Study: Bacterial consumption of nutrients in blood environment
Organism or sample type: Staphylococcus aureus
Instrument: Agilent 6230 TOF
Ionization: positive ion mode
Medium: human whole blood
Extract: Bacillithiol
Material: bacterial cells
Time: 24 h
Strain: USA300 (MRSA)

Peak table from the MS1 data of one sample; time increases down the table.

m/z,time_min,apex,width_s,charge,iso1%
179.098,11.13,3.0e4,29,-,-
327.604,11.15,2.8e4,13,2,28
654.190,11.15,1.1e4,12,-,-
144.986,11.17,2.6e4,183,-,-
394.881,11.17,9.6e3,45,-,-
186.066,11.17,9.0e3,9,-,-
152.119,11.18,4.8e4,19,-,-
148.075,11.18,1.6e4,24,-,-
156.067,11.18,1.2e4,7,-,-
258.117,11.20,4.6e4,8,-,-
116.114,11.20,3.2e4,26,-,-
133.130,11.20,2.5e4,24,-,-
378.907,11.20,7.8e3,52,-,-
121.120,11.22,4.4e4,10,-,-
296.072,11.25,4.6e4,5,-,-
244.209,11.25,2.3e4,6,-,-
127.075,11.25,9.4e3,27,-,-
95.065,11.27,1.5e4,7,-,-
350.333,11.27,1.4e4,231,-,-
96.924,11.27,8.7e3,79,-,-
164.999,11.28,2.8e4,16,-,-
124.928,11.28,7.8e3,19,-,-
189.057,11.30,4.5e4,39,-,-
164.996,11.30,2.9e4,67,-,-
174.942,11.30,2.4e4,60,-,-
217.113,11.30,1.4e4,12,-,-
310.920,11.30,1.1e4,50,-,-
189.061,11.32,4.3e4,19,-,-
265.180,11.32,1.9e4,10,-,-
157.050,11.32,1.3e4,32,-,-
424.294,11.32,7.7e3,8,-,-
233.086,11.33,9.7e3,25,-,-
191.054,11.33,9.1e3,35,-,-
185.127,11.33,7.8e3,6,-,-
268.150,11.35,3.4e4,8,-,-
297.081,11.37,2.9e4,7,-,-
123.020,11.37,2.2e4,11,-,-
298.072,11.38,3.0e4,8,-,-
364.061,11.38,2.6e4,6,-,-
348.088,11.38,1.9e4,6,-,-
